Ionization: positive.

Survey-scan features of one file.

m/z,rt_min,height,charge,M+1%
422.015,3.34,9.9e1,-,-
223.058,3.34,2.9e1,-,-
146.063,3.34,2.4e1,-,-
546.004,3.35,7.3e1,-,-
303.999,3.35,5.2e1,-,-
239.048,3.35,4.2e1,-,-
510.970,3.35,3.5e1,-,-
427.018,3.35,3.5e1,-,-
522.998,3.35,3.1e1,-,-
134.061,3.36,2.7e1,-,-
385.837,3.36,2.7e1,-,-
381.837,3.36,2.3e1,-,-
149.022,3.37,4.0e1,-,-
100.956,3.37,2.7e1,-,-
382.841,3.38,4.2e1,-,-
110.974,3.39,2.5e1,-,-
140.951,3.40,8.7e1,-,-
135.971,3.41,2.8e1,-,-
249.082,3.42,9.7e1,-,-
384.833,3.42,3.2e1,-,-
177.055,3.42,5.0e1,-,-
135.968,3.42,2.4e1,-,-
177.051,3.43,4.5e1,-,-
100.958,3.43,3.6e1,-,-
377.833,3.43,2.6e1,-,-
399.156,3.44,8.4e1,-,-
237.043,3.44,4.9e1,-,-
416.158,3.44,3.5e1,-,-
237.109,3.44,3.1e1,-,-
140.993,3.45,1.0e2,-,-
116.960,3.45,3.6e1,-,-
130.159,3.46,2.5e1,-,-
155.968,3.47,2.6e1,-,-
297.077,3.48,4.7e1,-,-
178.991,3.48,4.5e1,-,-
457.103,3.48,2.3e1,-,-
130.965,3.50,5.5e1,-,-
380.834,3.50,4.1e1,-,-
124.959,3.51,2.4e1,-,-
267.892,3.51,2.3e1,-,-
116.966,3.52,3.9e1,-,-
102.506,3.52,2.4e1,-,-
142.989,3.53,5.0e1,-,-
385.832,3.53,2.3e1,-,-
185.986,3.53,2.5e1,-,-
384.845,3.54,3.0e1,-,-
381.835,3.54,2.7e1,-,-
108.962,3.54,2.3e1,-,-
126.966,3.55,3.5e1,-,-
130.158,3.56,5.9e1,-,-
389.213,3.57,6.0e1,-,-
380.839,3.57,3.7e1,-,-
159.964,3.57,2.5e1,-,-
149.987,3.57,2.4e1,-,-
124.960,3.57,2.3e1,-,-
385.839,3.58,2.6e1,-,-
133.974,3.59,4.9e1,-,-
135.968,3.59,2.8e1,-,-
186.978,3.60,8.0e1,-,-
155.068,3.61,1.0e2,-,-
705.125,3.61,8.2e1,-,-
497.026,3.61,7.9e1,-,-
123.044,3.61,7.1e1,-,-
863.184,3.61,6.8e1,-,-
137.059,3.61,6.4e1,-,-
147.043,3.61,5.8e1,-,-
513.010,3.61,3.8e1,-,-
456.046,3.61,3.7e1,-,-
233.022,3.61,3.4e1,-,-
165.050,3.61,3.1e1,-,-
517.006,3.61,2.5e1,-,-
232.023,3.62,8.9e1,-,-
411.146,3.62,5.0e1,-,-
264.981,3.62,3.0e1,-,-
465.043,3.62,2.8e1,-,-
108.958,3.62,2.7e1,-,-
142.988,3.63,4.2e1,-,-
176.968,3.63,3.2e1,-,-
267.897,3.63,2.4e1,-,-
297.079,3.64,4.2e1,-,-
382.831,3.64,3.6e1,-,-
119.958,3.64,3.0e1,-,-
126.966,3.64,2.7e1,-,-
385.834,3.64,2.4e1,-,-
337.134,3.64,5.1e1,-,-
384.841,3.65,2.7e1,-,-
865.107,3.67,2.7e1,-,-
887.273,3.68,9.2e1,-,-
287.050,3.68,8.9e1,-,-
833.122,3.68,7.7e1,-,-
579.164,3.68,6.6e1,-,-
427.117,3.68,6.3e1,-,-
1232.219,3.68,6.2e1,-,-
867.095,3.68,6.0e1,1,71
781.178,3.68,5.4e1,-,-
1201.259,3.68,5.2e1,-,-
743.500,3.68,5.1e1,-,-
768.671,3.68,4.4e1,-,-
1226.231,3.68,4.3e1,-,-
795.620,3.68,3.6e1,-,-
